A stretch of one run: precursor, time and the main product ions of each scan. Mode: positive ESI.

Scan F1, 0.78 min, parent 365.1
m=119.2 h=27
m=138.7 h=28
m=156.7 h=27
m=167.3 h=28
m=269.8 h=26
m=286.9 h=23
m=310.5 h=24
m=313.2 h=28
m=363.2 h=19
m=365.1 h=100
m=365.5 h=8

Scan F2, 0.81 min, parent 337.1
m=112.3 h=20
m=165.6 h=11
m=210.0 h=20
m=214.9 h=20
m=222.0 h=11
m=224.0 h=23
m=256.9 h=19
m=265.1 h=25
m=299.0 h=18
m=334.5 h=8
m=335.2 h=21
m=335.3 h=8
m=337.1 h=100
m=337.2 h=18

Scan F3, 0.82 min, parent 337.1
m=77.8 h=11
m=134.6 h=13
m=142.1 h=10
m=148.7 h=10
m=151.0 h=12
m=161.0 h=15
m=182.2 h=10
m=183.1 h=13
m=190.3 h=14
m=190.9 h=16
m=219.1 h=10
m=262.6 h=10
m=335.2 h=13
m=337.1 h=100

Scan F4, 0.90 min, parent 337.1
m=124.9 h=10
m=126.0 h=9
m=151.4 h=9
m=204.0 h=12
m=224.0 h=10
m=230.0 h=9
m=259.1 h=10
m=263.0 h=14
m=279.6 h=11
m=281.0 h=11
m=292.1 h=11
m=294.3 h=12
m=306.9 h=12
m=337.1 h=100

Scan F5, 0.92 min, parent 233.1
m=121.0 h=22
m=196.1 h=31
m=204.9 h=21
m=209.1 h=48
m=217.1 h=39
m=217.1 h=33
m=226.7 h=24
m=231.1 h=31
m=233.1 h=100

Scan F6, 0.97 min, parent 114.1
m=96.0 h=4
m=114.1 h=100

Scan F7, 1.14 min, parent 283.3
m=95.1 h=64
m=107.8 h=91
m=120.5 h=89
m=122.2 h=11
m=125.0 h=93
m=175.3 h=87
m=189.0 h=71
m=225.2 h=75
m=246.9 h=85
m=247.2 h=56
m=263.0 h=80
m=265.3 h=100
m=283.0 h=45
m=283.2 h=76

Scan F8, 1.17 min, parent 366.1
m=84.9 h=34
m=102.6 h=44
m=142.1 h=21
m=214.7 h=22
m=217.9 h=23
m=234.0 h=28
m=252.1 h=21
m=253.1 h=33
m=267.3 h=28
m=275.2 h=31
m=283.1 h=22
m=289.1 h=25
m=299.0 h=37
m=366.1 h=100

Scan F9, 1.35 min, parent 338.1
m=82.3 h=66
m=118.2 h=34
m=123.1 h=64
m=139.1 h=60
m=148.1 h=22
m=203.2 h=94
m=204.9 h=21
m=246.0 h=34
m=263.0 h=55
m=279.2 h=55
m=301.7 h=60
m=337.9 h=28
m=338.1 h=100
m=338.3 h=45

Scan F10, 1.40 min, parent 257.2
m=106.7 h=29
m=114.2 h=45
m=115.1 h=47
m=142.9 h=16
m=145.1 h=41
m=168.9 h=46
m=174.7 h=22
m=188.0 h=33
m=201.2 h=23
m=205.0 h=16
m=210.9 h=24
m=239.2 h=38
m=255.1 h=38
m=257.2 h=100

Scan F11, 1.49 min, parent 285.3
m=103.1 h=72
m=136.1 h=41
m=139.1 h=82
m=165.2 h=50
m=174.5 h=45
m=174.9 h=41
m=175.4 h=39
m=178.2 h=45
m=188.2 h=47
m=233.2 h=47
m=234.8 h=46
m=282.4 h=55
m=285.1 h=39
m=285.3 h=100

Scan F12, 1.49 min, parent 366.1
m=88.0 h=66
m=233.9 h=62
m=276.2 h=45
m=277.1 h=58
m=315.2 h=29
m=341.2 h=42
m=360.7 h=31
m=364.2 h=29
m=366.1 h=100

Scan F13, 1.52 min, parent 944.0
m=308.8 h=11
m=313.8 h=10
m=526.5 h=10
m=538.4 h=17
m=702.3 h=19
m=709.0 h=27
m=726.9 h=17
m=743.4 h=13
m=779.2 h=12
m=814.7 h=10
m=883.8 h=16
m=910.0 h=20
m=944.0 h=100
m=944.1 h=22

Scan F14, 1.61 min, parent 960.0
m=711.8 h=14
m=729.9 h=21
m=754.6 h=10
m=793.3 h=17
m=850.1 h=11
m=857.3 h=12
m=869.1 h=20
m=888.8 h=16
m=913.9 h=13
m=918.3 h=10
m=924.9 h=13
m=944.0 h=13
m=958.0 h=14
m=960.0 h=100

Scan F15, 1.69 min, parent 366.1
m=84.3 h=30
m=87.6 h=27
m=176.6 h=13
m=271.1 h=11
m=355.8 h=21
m=356.7 h=27
m=360.7 h=8
m=361.6 h=21
m=364.6 h=25
m=366.1 h=100
m=366.2 h=23

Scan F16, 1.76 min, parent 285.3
m=122.8 h=34
m=131.1 h=36
m=153.1 h=39
m=167.1 h=41
m=169.0 h=42
m=188.3 h=12
m=229.2 h=27
m=245.0 h=28
m=247.0 h=28
m=247.2 h=27
m=266.2 h=30
m=285.3 h=100

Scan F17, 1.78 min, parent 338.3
m=120.5 h=68
m=153.1 h=100
m=228.9 h=33
m=245.0 h=53
m=245.9 h=26
m=257.2 h=68
m=268.2 h=65
m=285.3 h=21
m=289.9 h=54
m=299.1 h=30
m=305.2 h=67
m=324.9 h=56
m=338.1 h=70
m=338.3 h=77

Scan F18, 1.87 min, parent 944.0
m=225.9 h=20
m=260.7 h=19
m=291.1 h=18
m=512.8 h=15
m=549.7 h=24
m=582.5 h=26
m=592.2 h=23
m=594.3 h=17
m=609.6 h=17
m=669.4 h=20
m=684.8 h=14
m=725.9 h=28
m=814.1 h=14
m=944.0 h=100

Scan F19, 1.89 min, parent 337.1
m=105.1 h=33
m=105.2 h=34
m=128.5 h=30
m=151.0 h=37
m=207.9 h=24
m=215.9 h=12
m=241.9 h=30
m=276.0 h=37
m=280.6 h=33
m=290.9 h=26
m=296.9 h=26
m=335.2 h=29
m=337.1 h=100
m=337.1 h=36

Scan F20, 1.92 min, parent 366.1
m=177.9 h=21
m=183.1 h=47
m=203.0 h=35
m=237.3 h=30
m=257.2 h=27
m=280.0 h=26
m=311.1 h=42
m=328.7 h=33
m=357.0 h=27
m=357.2 h=34
m=360.7 h=43
m=362.5 h=23
m=366.1 h=100
m=366.3 h=42

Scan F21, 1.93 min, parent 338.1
m=95.5 h=37
m=161.0 h=23
m=179.1 h=22
m=253.6 h=29
m=261.4 h=28
m=279.4 h=21
m=286.5 h=19
m=295.0 h=16
m=297.1 h=28
m=297.3 h=18
m=303.2 h=11
m=313.2 h=20
m=338.1 h=100
m=338.3 h=19

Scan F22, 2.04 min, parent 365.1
m=89.7 h=11
m=123.0 h=9
m=157.0 h=9
m=175.1 h=9
m=176.9 h=9
m=185.0 h=8
m=224.2 h=10
m=241.0 h=9
m=247.1 h=8
m=250.1 h=10
m=260.5 h=9
m=324.2 h=11
m=352.3 h=10
m=365.1 h=100

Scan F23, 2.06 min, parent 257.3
m=98.0 h=33
m=100.9 h=34
m=102.1 h=34
m=139.1 h=40
m=145.1 h=34
m=153.1 h=28
m=159.2 h=40
m=167.1 h=40
m=223.9 h=48
m=233.0 h=40
m=237.0 h=36
m=237.2 h=35
m=243.1 h=32
m=257.2 h=100

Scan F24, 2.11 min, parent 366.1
m=106.9 h=45
m=133.6 h=41
m=159.1 h=47
m=202.1 h=6
m=212.9 h=15
m=230.5 h=32
m=324.2 h=15
m=332.2 h=23
m=350.0 h=53
m=366.1 h=100

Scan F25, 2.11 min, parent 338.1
m=116.4 h=48
m=125.0 h=80
m=170.2 h=96
m=186.7 h=46
m=236.0 h=100
m=245.9 h=79
m=278.2 h=98
m=280.5 h=82
m=315.0 h=54
m=322.9 h=50
m=336.2 h=59
m=336.2 h=73
m=338.1 h=91
m=338.3 h=75

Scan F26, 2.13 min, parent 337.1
m=139.7 h=7
m=190.5 h=7
m=210.7 h=9
m=210.7 h=7
m=227.6 h=10
m=245.0 h=8
m=256.9 h=6
m=263.0 h=9
m=288.9 h=6
m=291.1 h=6
m=294.1 h=8
m=313.1 h=7
m=322.3 h=6
m=337.1 h=100

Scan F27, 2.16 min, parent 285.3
m=123.1 h=13
m=125.1 h=27
m=139.1 h=14
m=142.0 h=22
m=201.2 h=17
m=213.1 h=15
m=230.2 h=17
m=243.2 h=17
m=246.0 h=15
m=265.2 h=21
m=283.2 h=11
m=285.3 h=100

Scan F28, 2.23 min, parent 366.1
m=131.1 h=13
m=199.0 h=30
m=217.5 h=16
m=243.1 h=43
m=291.2 h=50
m=293.2 h=28
m=309.3 h=32
m=327.4 h=42
m=330.1 h=24
m=345.4 h=24
m=361.9 h=16
m=363.1 h=34
m=365.8 h=18
m=366.1 h=100

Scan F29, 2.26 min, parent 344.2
m=105.0 h=30
m=142.0 h=40
m=163.1 h=100
m=165.0 h=19
m=249.2 h=8
m=253.6 h=5
m=344.1 h=33

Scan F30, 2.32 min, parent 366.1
m=102.8 h=30
m=134.1 h=29
m=147.1 h=31
m=201.2 h=31
m=230.5 h=33
m=239.5 h=39
m=243.1 h=30
m=269.9 h=34
m=283.0 h=34
m=297.8 h=30
m=312.0 h=38
m=330.1 h=33
m=347.3 h=29
m=366.1 h=100

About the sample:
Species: Homo sapiens
MS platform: maXis
Material: skin swab
Dataset: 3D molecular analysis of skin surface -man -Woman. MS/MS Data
